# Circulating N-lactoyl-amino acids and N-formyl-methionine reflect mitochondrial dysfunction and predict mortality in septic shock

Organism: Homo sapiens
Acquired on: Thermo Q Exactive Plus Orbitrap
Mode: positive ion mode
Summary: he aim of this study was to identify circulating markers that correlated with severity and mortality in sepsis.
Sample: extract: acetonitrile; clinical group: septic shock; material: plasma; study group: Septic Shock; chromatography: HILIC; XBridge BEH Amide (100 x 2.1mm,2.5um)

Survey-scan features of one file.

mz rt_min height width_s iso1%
285.027 3.55 3.2e5 7 -
188.128 3.55 2.7e5 11 -
102.128 3.55 2.7e5 8 -
583.255 3.55 1.7e5 7 -
581.309 3.55 1.5e5 7 -
346.111 3.55 1.4e5 5 -
221.036 3.55 1.4e5 11 -
200.092 3.55 1.2e5 8 -
377.145 3.55 1.2e5 6 -
132.102 3.55 1.2e5 9 -
120.011 3.55 1.1e5 12 -
103.021 3.55 1.0e5 5 -
370.132 3.55 1.0e5 8 -
336.053 3.57 1.5e6 17 -
126.066 3.57 1.0e6 6 -
298.114 3.57 9.2e5 8 13
154.072 3.57 7.5e5 8 -
133.032 3.57 5.6e5 8 -
579.293 3.57 4.7e5 5 -
334.092 3.57 3.4e5 15 17
597.303 3.57 3.4e5 5 -
92.057 3.57 2.9e5 6 -
207.049 3.57 2.7e5 7 -
185.067 3.57 2.3e5 8 -
551.062 3.57 2.3e5 22 -
271.165 3.57 2.3e5 8 -
79.006 3.57 1.7e5 13 -
79.450 3.57 1.5e5 14 -
548.234 3.57 1.5e5 6 -
337.142 3.57 1.3e5 12 -
416.316 3.57 1.2e5 7 -
388.074 3.57 1.1e5 11 -
93.055 3.57 1.1e5 11 -
337.274 3.57 1.0e5 6 -
346.149 3.57 9.3e4 8 -
168.033 3.57 9.0e4 6 -
112.051 3.59 1.5e6 7 -
211.118 3.59 1.1e6 8 -
391.053 3.59 9.0e5 17 -
240.159 3.59 7.9e5 6 -
177.127 3.59 6.7e5 5 -
144.066 3.59 6.7e5 15 -
388.196 3.59 6.0e5 15 -
707.076 3.59 5.5e5 20 -
395.047 3.59 4.9e5 17 -
192.069 3.59 4.8e5 12 -
166.123 3.59 3.3e5 5 -
231.113 3.59 3.3e5 8 -
244.093 3.59 3.2e5 7 -
455.094 3.59 3.0e5 6 -
147.065 3.59 2.6e5 12 -
328.121 3.59 2.3e5 5 -
99.044 3.59 2.2e5 12 -
158.081 3.59 2.2e5 14 -
149.096 3.59 2.1e5 13 -
79.228 3.59 2.1e5 13 -
124.076 3.59 1.8e5 5 -
232.044 3.59 1.8e5 16 -
289.040 3.59 1.8e5 13 -
158.118 3.59 1.7e5 8 -
130.065 3.59 1.7e5 13 -
443.057 3.59 1.5e5 9 -
206.045 3.59 1.4e5 11 -
135.065 3.59 1.3e5 6 -
872.077 3.59 1.3e5 14 -
235.044 3.59 1.2e5 7 -
189.073 3.59 1.2e5 9 -
374.254 3.59 1.2e5 8 -
337.051 3.59 9.6e4 15 -
369.154 3.61 1.9e6 5 16
182.067 3.61 1.8e6 7 -
238.063 3.61 1.3e6 14 19
95.013 3.61 1.2e6 12 -
175.112 3.61 6.9e5 6 -
184.118 3.61 5.8e5 9 -
344.134 3.61 5.3e5 5 -
133.043 3.61 4.5e5 5 -
197.128 3.61 4.3e5 7 -
351.143 3.61 4.2e5 8 -
151.075 3.61 4.2e5 6 -
228.123 3.61 3.5e5 5 -
721.055 3.61 3.2e5 26 -
221.117 3.61 3.1e5 3 -
165.091 3.61 3.1e5 8 -
181.038 3.61 2.7e5 16 -
149.081 3.61 2.5e5 14 -
227.175 3.61 2.4e5 5 -
333.134 3.61 2.1e5 5 -
123.044 3.61 2.1e5 6 -
288.091 3.61 2.0e5 9 -
98.060 3.61 2.0e5 14 -
117.055 3.61 2.0e5 6 -
131.070 3.61 2.0e5 15 -
217.123 3.61 1.9e5 5 -
409.147 3.61 1.8e5 3 -
235.133 3.61 1.8e5 6 -
607.059 3.61 1.7e5 14 -
251.114 3.61 1.6e5 6 -
83.049 3.61 1.6e5 16 -
111.092 3.61 1.5e5 6 -
144.102 3.61 1.3e5 5 -
101.060 3.61 1.2e5 7 -
656.069 3.61 1.0e5 11 -
226.107 3.63 1.9e6 6 -
149.023 3.63 1.0e6 6 -
225.123 3.63 9.7e5 6 -
402.176 3.63 9.4e5 7 21
244.131 3.63 4.7e5 7 -
284.095 3.63 4.7e5 5 -
432.311 3.63 4.7e5 5 -
369.129 3.63 4.5e5 19 -
143.107 3.63 4.1e5 5 -
414.300 3.63 3.8e5 8 -
297.144 3.63 3.1e5 10 -
142.061 3.63 1.6e5 24 -
75.044 3.63 1.5e5 8 -
175.077 3.63 1.3e5 5 -
83.060 3.64 1.5e6 6 -
518.112 3.64 4.6e5 5 -
167.034 3.64 2.8e5 8 -
73.076 3.64 1.5e5 14 -
124.039 3.66 1.1e6 7 -
719.058 3.66 1.1e6 19 -
345.127 3.66 1.0e6 5 -
220.097 3.66 9.2e5 5 -
102.055 3.66 8.8e5 6 -
497.059 3.66 8.0e5 17 -
152.034 3.66 7.6e5 7 -
80.050 3.66 5.7e5 121 -
131.047 3.66 5.2e5 6 -
283.050 3.66 5.1e5 17 -
529.228 3.66 4.7e5 6 -
554.057 3.66 4.6e5 16 58
552.060 3.66 4.1e5 22 -
503.051 3.66 4.0e5 17 -
301.060 3.66 3.9e5 8 -
553.058 3.66 3.8e5 17 -
264.832 3.66 3.3e5 7 -
301.139 3.66 2.7e5 13 -
344.041 3.66 2.7e5 21 -
199.144 3.66 2.4e5 15 -
344.243 3.66 2.3e5 8 -
605.062 3.66 2.2e5 22 -
301.119 3.66 2.2e5 12 -
153.066 3.66 2.0e5 9 -
150.055 3.66 1.8e5 9 -
662.061 3.66 1.6e5 15 -
105.070 3.66 1.1e5 14 -
137.060 3.66 1.1e5 15 -
446.053 3.68 1.8e6 17 -
507.129 3.68 1.6e6 5 27
444.056 3.68 1.5e6 16 -
342.044 3.68 1.3e6 16 -
177.043 3.68 1.3e6 15 -
448.050 3.68 1.2e6 17 -
499.056 3.68 1.1e6 17 -
285.047 3.68 1.0e6 16 -
179.040 3.68 1.0e6 16 -
636.380 3.68 9.8e5 3 -
393.050 3.68 9.4e5 16 -
296.150 3.68 8.7e5 8 -
591.201 3.68 8.6e5 8 40
501.053 3.68 7.9e5 14 -
464.192 3.68 7.8e5 8 -
442.059 3.68 7.0e5 17 -
127.050 3.68 5.5e5 8 -
167.107 3.68 4.9e5 6 -
389.056 3.68 4.4e5 16 -
550.063 3.68 4.1e5 5 -
450.047 3.68 4.0e5 17 -
249.076 3.68 3.9e5 5 -
202.086 3.68 3.9e5 5 -
680.405 3.68 3.6e5 3 -
119.049 3.68 3.4e5 7 -
370.064 3.68 3.0e5 8 -
523.137 3.68 3.0e5 7 -
505.048 3.68 3.0e5 6 -
495.062 3.68 2.9e5 16 -
128.045 3.68 2.8e5 13 -
184.097 3.68 2.7e5 6 -
159.076 3.68 2.6e5 8 -
99.055 3.68 2.6e5 38 -
76.039 3.68 2.5e5 12 -
280.155 3.68 2.5e5 8 -
79.006 3.68 2.3e5 5 -
178.123 3.68 1.9e5 5 -
241.118 3.68 1.9e5 17 -
452.045 3.68 1.7e5 5 -
664.056 3.68 1.5e5 7 -
146.060 3.68 1.3e5 15 -
90.055 3.68 1.2e5 15 -
205.061 3.68 9.4e4 13 -
295.075 3.70 1.9e6 5 16
311.170 3.70 1.8e6 3 -
166.032 3.70 1.5e6 5 -
175.112 3.70 1.4e6 5 -
311.069 3.70 1.3e6 7 -
157.072 3.70 1.2e6 10 -
151.039 3.70 9.6e5 3 -
332.134 3.70 9.5e5 7 -
